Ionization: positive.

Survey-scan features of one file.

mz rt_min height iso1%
182.191 17.56 5.5e1 -
617.575 17.56 5.4e1 -
658.628 17.56 4.8e1 -
717.652 17.56 2.9e1 -
429.330 17.56 2.9e1 -
720.712 17.56 2.8e1 -
541.545 17.56 2.6e1 -
667.699 17.56 2.6e1 -
639.674 17.56 2.5e1 -
425.366 17.56 2.1e1 -
459.334 17.56 1.8e1 -
637.637 17.57 4.7e1 -
631.583 17.57 4.4e1 -
313.237 17.57 3.4e1 -
508.484 17.58 3.9e1 -
512.516 17.58 3.7e1 -
586.515 17.58 3.3e1 -
718.718 17.59 4.1e1 -
629.562 17.59 3.8e1 -
597.613 17.59 3.5e1 -
468.429 17.59 2.4e1 -
703.677 17.59 2.2e1 -
686.472 17.59 1.7e1 -
575.433 17.59 1.7e1 -
357.260 17.60 5.1e1 -
633.603 17.60 4.4e1 -
561.505 17.60 3.4e1 -
533.372 17.60 2.1e1 -
706.695 17.61 5.2e1 -
628.577 17.61 5.0e1 -
642.584 17.61 3.5e1 -
719.698 17.61 2.6e1 -
781.191 17.61 2.6e1 -
692.689 17.61 5.1e1 -
129.989 17.61 3.7e1 -
141.137 17.61 2.0e1 -
733.573 17.61 1.9e1 -
135.005 17.61 1.9e1 -
644.603 17.62 6.5e1 -
704.690 17.62 3.3e1 -
959.567 17.62 2.7e1 -
511.503 17.62 2.0e1 -
158.968 17.63 6.1e1 -
619.575 17.63 5.8e1 -
430.918 17.63 4.8e1 -
689.676 17.63 3.2e1 -
518.466 17.63 2.8e1 -
597.509 17.63 2.7e1 -
751.528 17.64 3.5e1 -
443.333 17.64 2.9e1 -
683.616 17.64 2.7e1 -
326.878 17.64 2.3e1 -
542.455 17.64 1.9e1 -
331.213 17.64 1.8e1 -
585.506 17.65 3.4e1 -
668.693 17.65 3.1e1 -
556.461 17.65 2.7e1 -
501.397 17.65 2.4e1 -
326.887 17.65 1.6e1 -
621.615 17.66 5.9e1 -
536.517 17.66 5.7e1 -
615.553 17.66 4.8e1 -
573.509 17.66 3.7e1 -
494.473 17.66 2.4e1 -
709.526 17.66 1.9e1 -
466.434 17.66 1.9e1 -
366.323 17.66 1.8e1 -
674.639 17.66 5.8e1 -
686.648 17.66 4.6e1 -
557.470 17.66 2.9e1 -
657.594 17.66 2.7e1 -
768.697 17.66 1.6e1 -
743.717 17.66 1.6e1 -
537.904 17.66 1.5e1 -
577.544 17.67 5.4e1 -
629.578 17.67 5.1e1 -
690.688 17.67 4.8e1 -
551.526 17.67 4.6e1 -
641.569 17.67 4.4e1 -
677.659 17.67 4.3e1 -
406.333 17.67 3.0e1 -
528.546 17.67 2.5e1 -
746.739 17.67 2.3e1 -
174.937 17.67 1.5e1 -
660.631 17.68 7.1e1 -
563.520 17.68 4.9e1 -
510.502 17.68 3.9e1 -
764.526 17.68 2.6e1 -
631.586 17.69 6.3e1 -
538.529 17.69 6.2e1 -
565.537 17.69 5.1e1 -
534.503 17.69 4.4e1 -
625.643 17.69 4.0e1 -
724.660 17.69 1.8e1 -
513.404 17.69 1.6e1 -
672.638 17.70 5.6e1 -
684.632 17.70 5.4e1 -
635.632 17.70 5.1e1 -
623.636 17.70 4.8e1 -
617.581 17.70 4.7e1 -
670.615 17.70 4.4e1 -
445.319 17.70 4.4e1 -
413.274 17.70 4.0e1 -
523.498 17.70 3.6e1 -
487.373 17.70 2.7e1 -
602.554 17.71 6.4e1 -
588.541 17.71 5.9e1 -
642.580 17.71 5.3e1 -
572.499 17.71 4.4e1 -
647.619 17.71 4.2e1 -
506.459 17.71 2.1e1 -
380.339 17.71 1.5e1 -
666.678 17.72 6.8e1 -
591.561 17.72 6.5e1 -
548.511 17.72 5.7e1 -
702.678 17.72 5.6e1 -
619.599 17.72 5.3e1 -
609.618 17.72 4.9e1 -
629.587 17.72 4.3e1 -
496.482 17.72 4.1e1 -
706.726 17.72 3.7e1 -
507.475 17.72 3.2e1 -
484.384 17.72 1.8e1 -
215.125 17.72 1.5e1 -
630.585 17.72 7.0e1 -
593.579 17.72 6.5e1 -
579.557 17.72 6.1e1 -
563.535 17.72 5.7e1 -
574.531 17.72 5.5e1 -
559.494 17.72 3.9e1 -
429.316 17.72 3.4e1 -
708.714 17.72 3.1e1 -
685.630 17.72 2.4e1 -
707.700 17.72 2.3e1 -
660.640 17.73 6.7e1 -
581.575 17.73 5.8e1 -
551.534 17.73 5.6e1 -
645.597 17.73 4.8e1 -
560.520 17.73 4.2e1 -
535.499 17.73 4.0e1 -
611.637 17.73 3.8e1 -
556.564 17.73 3.6e1 -
750.526 17.73 3.1e1 75
708.516 17.73 2.9e1 -
541.552 17.73 2.8e1 -
495.462 17.73 2.1e1 -
499.398 17.73 1.9e1 -
583.488 17.73 1.9e1 -
500.523 17.73 1.8e1 -
628.572 17.74 5.9e1 -
605.580 17.74 5.6e1 -
633.593 17.74 5.4e1 -
539.524 17.74 4.7e1 -
585.517 17.74 4.1e1 -
520.485 17.74 3.9e1 -
655.593 17.74 3.8e1 -
689.665 17.74 3.2e1 -
519.467 17.74 2.9e1 -
564.554 17.75 7.5e1 -
550.528 17.75 7.1e1 -
664.678 17.75 6.9e1 -
607.592 17.75 6.3e1 -
567.570 17.75 5.1e1 -
533.483 17.75 4.6e1 -
595.595 17.76 6.1e1 -
524.517 17.76 5.8e1 -
553.549 17.76 5.6e1 -
549.512 17.76 5.0e1 -
586.519 17.76 4.8e1 -
680.713 17.76 4.7e1 -
537.520 17.76 3.8e1 -
523.491 17.76 3.4e1 -
570.597 17.76 3.3e1 -
730.689 17.76 3.2e1 -
568.584 17.77 7.3e1 40
658.623 17.77 5.7e1 -
589.550 17.77 5.7e1 -
522.499 17.77 4.6e1 -
508.480 17.77 3.5e1 -
714.707 17.77 2.7e1 -
734.735 17.77 2.4e1 -
582.587 17.77 7.3e1 -
575.532 17.77 5.1e1 -
587.533 17.77 5.0e1 -
525.515 17.77 4.1e1 -
668.599 17.77 3.8e1 -
532.480 17.77 3.7e1 -
545.480 17.77 3.6e1 -
513.524 17.77 1.6e1 -
603.559 17.78 6.0e1 -
547.494 17.78 4.3e1 -
136.024 17.78 1.5e1 -
540.549 17.79 6.9e1 -
638.659 17.79 6.3e1 -
706.697 17.79 4.8e1 -
484.830 17.81 7.0e1 -
190.982 17.82 6.9e1 -
117.962 17.83 5.8e1 -
476.726 17.83 2.3e1 -
520.721 17.83 3.9e1 -
